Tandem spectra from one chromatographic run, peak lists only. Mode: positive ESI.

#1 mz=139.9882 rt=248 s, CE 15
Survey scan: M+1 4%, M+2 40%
(100.957,999); (98.961,784); (52.077,764); (101.113,681); (110.926,517);
(110.905,494); (81.094,458); (69.963,422); (137.041,411); (110.970,399);
(71.945,388); (107.987,329); (102.013,270); (102.956,259); (113.933,235);
(93.022,223); (99.965,212); (135.111,212); (90.918,176)

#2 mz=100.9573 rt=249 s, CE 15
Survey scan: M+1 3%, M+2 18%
(93.430,999); (66.139,534); (78.340,480); (79.806,405)

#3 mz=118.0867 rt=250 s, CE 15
(118.086,999); (102.091,538); (80.047,365); (83.340,269)

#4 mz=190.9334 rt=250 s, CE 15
(93.069,999); (161.108,931); (166.123,795); (119.054,454); (132.905,450);
(149.035,363); (170.917,340)

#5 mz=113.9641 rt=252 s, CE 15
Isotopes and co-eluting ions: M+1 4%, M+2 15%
(84.914,999); (103.087,999); (108.001,874); (50.995,687); (88.942,624);
(111.119,593); (90.945,544); (74.072,468)

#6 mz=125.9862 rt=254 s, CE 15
(64.088,999); (69.480,913)

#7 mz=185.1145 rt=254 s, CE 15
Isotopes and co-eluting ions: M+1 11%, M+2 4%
(89.902,999); (128.064,774); (143.900,722); (144.084,527); (56.966,500);
(98.957,500); (100.955,500)

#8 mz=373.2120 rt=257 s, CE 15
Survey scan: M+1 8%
(349.008,999); (110.882,839); (334.979,541); (80.083,423); (325.071,402);
(166.189,395); (212.811,381); (326.960,381); (274.796,361); (286.847,361);
(299.914,347); (277.101,340); (137.085,333); (196.149,333); (292.884,319);
(182.186,312); (114.888,298); (196.868,291); (282.927,291); (175.056,284);
(182.047,284); (292.801,284); (330.340,284); (265.845,270); (134.052,264);
(230.051,264); (267.315,257); (344.827,257)

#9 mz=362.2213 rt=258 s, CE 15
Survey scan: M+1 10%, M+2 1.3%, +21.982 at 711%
(324.823,999); (268.017,901); (202.108,744); (190.877,725); (262.863,725);
(262.816,705); (321.130,705); (284.842,685); (132.868,666); (232.146,627);
(274.819,627); (279.833,627); (258.038,607); (144.083,568); (251.833,568);
(281.978,568); (358.130,568); (238.871,548); (253.738,509); (229.887,470);
(164.038,470); (289.114,431); (248.828,411); (189.041,392); (146.085,372);
(185.925,372); (232.836,353); (299.182,353)

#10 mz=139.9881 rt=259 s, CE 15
(116.972,999)

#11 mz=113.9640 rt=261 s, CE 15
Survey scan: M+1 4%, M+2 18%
(96.314,999); (96.458,538); (58.911,288)

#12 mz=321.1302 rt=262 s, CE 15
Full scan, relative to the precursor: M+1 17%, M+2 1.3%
(321.128,999); (171.862,403); (202.111,303); (286.008,298); (265.870,288);
(257.267,214); (257.148,169); (84.961,143); (170.022,134); (166.884,129);
(196.854,124); (197.896,119); (125.016,114); (215.054,114); (198.852,109);
(239.126,109); (251.024,109); (202.825,104); (134.890,99); (152.913,99);
(116.931,94); (138.964,94); (278.004,94); (222.876,85); (127.963,75);
(188.862,75); (266.989,75); (280.822,75)

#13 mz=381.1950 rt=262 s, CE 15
(381.200,999); (184.873,540); (359.175,414); (233.069,398); (337.167,394);
(189.046,303); (97.025,288); (284.805,284); (256.840,275); (112.991,252);
(359.181,234); (267.995,230); (338.019,226); (240.110,221); (275.899,204);
(177.112,195); (264.897,182); (203.823,173); (291.837,173); (263.299,164);
(304.864,164); (335.116,164); (216.862,159); (259.955,159); (278.859,159);
(334.825,159); (202.111,155); (174.073,146)

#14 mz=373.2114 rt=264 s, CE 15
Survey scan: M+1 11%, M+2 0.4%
(170.842,999); (222.910,888); (361.737,855); (234.072,799); (252.042,788);
(328.662,777); (335.208,766); (251.825,733); (112.036,721); (297.197,655);
(228.769,533); (254.726,533); (231.173,500); (55.992,488); (193.188,465);
(290.954,455); (107.142,433); (234.977,433); (103.936,411); (300.077,411);
(330.703,411); (146.898,389); (292.747,389); (337.091,389); (232.139,377);
(311.010,377); (341.964,377); (244.273,355)

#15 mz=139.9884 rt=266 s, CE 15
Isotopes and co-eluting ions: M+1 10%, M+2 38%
(102.011,999); (99.964,635); (100.959,340); (80.972,319); (133.057,319)

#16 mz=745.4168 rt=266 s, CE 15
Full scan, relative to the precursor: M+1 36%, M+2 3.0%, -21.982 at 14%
(745.423,999); (447.264,848); (64.979,811); (589.306,735); (438.743,679);
(233.975,659); (338.195,565); (482.768,565); (665.650,547); (642.622,528);
(115.963,509); (206.887,471); (611.201,434); (616.717,415); (666.637,415);
(702.761,415); (303.121,396); (688.827,396); (470.798,377); (671.114,377);
(530.919,358); (156.040,356); (252.879,339); (602.267,320); (70.048,302);
(709.161,302); (741.996,302); (500.089,283)

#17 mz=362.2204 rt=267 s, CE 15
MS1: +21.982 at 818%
(132.067,999); (264.862,880); (116.931,862); (116.934,839); (200.878,666);
(268.832,666); (297.080,666); (348.086,642); (235.944,595); (248.825,595);
(248.116,571); (256.885,571); (262.860,571); (282.835,523); (285.909,500);
(274.813,452); (199.796,428); (261.816,428); (268.860,404); (278.844,404);
(98.987,400); (243.825,381); (273.330,381); (303.062,381); (166.051,357);
(252.829,357); (163.910,333); (270.823,333)

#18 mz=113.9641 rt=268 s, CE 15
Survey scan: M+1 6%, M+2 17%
(87.031,999); (99.857,785); (106.079,722); (106.075,591); (75.918,476);
(52.042,357); (104.005,357); (66.911,333)

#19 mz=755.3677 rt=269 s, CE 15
(747.703,999); (710.681,597); (737.100,584); (231.098,553); (698.669,546);
(625.788,521); (695.661,496); (171.077,484); (86.099,440); (581.741,427);
(731.726,396); (285.352,371); (371.169,364); (221.164,358); (672.337,358);
(635.710,339); (526.195,333); (743.370,333); (722.352,320); (435.864,308);
(240.824,302); (101.072,289); (264.116,289); (387.896,289); (494.252,283);
(689.365,283); (690.271,283); (704.033,283)

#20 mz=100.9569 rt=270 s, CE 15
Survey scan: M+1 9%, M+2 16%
(54.573,999); (78.141,789); (80.873,789)

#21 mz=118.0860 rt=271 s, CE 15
(118.089,999); (60.988,540); (63.294,405)

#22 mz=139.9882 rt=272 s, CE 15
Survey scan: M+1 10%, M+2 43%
(106.995,999); (102.014,995); (130.128,796); (98.853,718); (111.973,718);
(79.929,671); (133.911,609); (100.999,562); (88.998,359); (136.034,343);
(125.970,337); (129.090,312); (119.991,297); (123.887,281); (102.011,272);
(87.971,233); (57.936,231); (87.976,223); (98.961,219)

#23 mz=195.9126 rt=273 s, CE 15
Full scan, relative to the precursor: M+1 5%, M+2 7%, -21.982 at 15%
(113.964,999); (138.964,574); (120.955,514); (170.096,455); (72.937,402);
(107.047,327); (90.949,253); (96.926,224); (77.097,193); (132.902,164);
(186.147,164); (114.964,149); (67.936,142); (112.964,127); (156.973,124)

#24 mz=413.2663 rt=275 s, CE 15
(301.140,999); (246.816,725); (285.808,725); (302.828,614); (257.179,516);
(367.826,502); (395.800,474); (304.287,460); (192.854,446); (332.867,446);
(329.855,418); (260.837,404); (184.132,390); (354.776,362); (371.817,362);
(296.322,349); (347.895,349); (112.896,293); (329.814,293); (265.807,279);
(269.092,279); (357.850,279); (186.898,265); (284.845,265); (300.985,265);
(335.760,265); (232.957,237); (371.122,237)

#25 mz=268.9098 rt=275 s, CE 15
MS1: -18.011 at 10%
(197.131,999); (182.936,905); (194.913,905); (178.037,886); (98.984,811);
(92.050,603); (178.842,565); (145.049,547); (137.968,528); (111.904,509);
(96.044,452); (208.884,452); (181.011,434); (234.956,434); (222.886,415);
(216.936,413); (200.947,396); (116.951,358); (139.142,358); (200.926,358);
(167.919,339); (171.934,339); (192.997,315); (153.865,302); (198.909,283);
(212.891,283); (208.867,264); (210.877,264)

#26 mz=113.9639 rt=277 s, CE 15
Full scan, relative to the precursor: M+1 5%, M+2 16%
(55.066,999); (107.897,629); (103.129,493); (54.938,333); (69.996,296);
(91.122,234); (89.917,222); (90.095,197); (72.937,185)

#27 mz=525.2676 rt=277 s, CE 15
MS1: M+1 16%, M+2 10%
(525.266,999); (525.274,453); (398.734,59); (407.248,56); (426.005,49);
(190.111,46); (367.301,42); (199.053,42); (254.224,41); (293.071,41);
(424.753,38); (221.068,36); (215.063,31); (487.805,29); (405.726,29);
(286.013,27); (353.119,27); (439.008,27); (355.064,24); (427.323,24);
(461.125,24); (136.001,23); (223.148,22); (302.955,22); (420.510,22);
(290.937,21); (392.962,21); (456.003,19)

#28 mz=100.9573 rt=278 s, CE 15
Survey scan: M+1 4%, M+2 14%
(64.312,999)

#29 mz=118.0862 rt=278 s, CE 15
(118.088,999); (77.039,500)

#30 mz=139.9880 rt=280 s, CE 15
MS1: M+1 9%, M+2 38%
(127.877,999); (98.962,923); (79.017,757); (98.098,666); (79.960,651);
(120.022,636); (119.058,590); (88.003,575); (124.016,575); (56.921,530);
(54.029,500); (110.859,484); (136.872,379); (96.044,348); (89.972,344);
(81.951,333); (100.956,333); (126.090,333); (73.902,288); (85.897,288);
(113.111,288); (138.010,252); (102.011,242); (98.023,227); (110.991,227);
(116.932,227); (78.998,212); (84.956,212)

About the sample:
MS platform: Waters SYNAPT G2-S
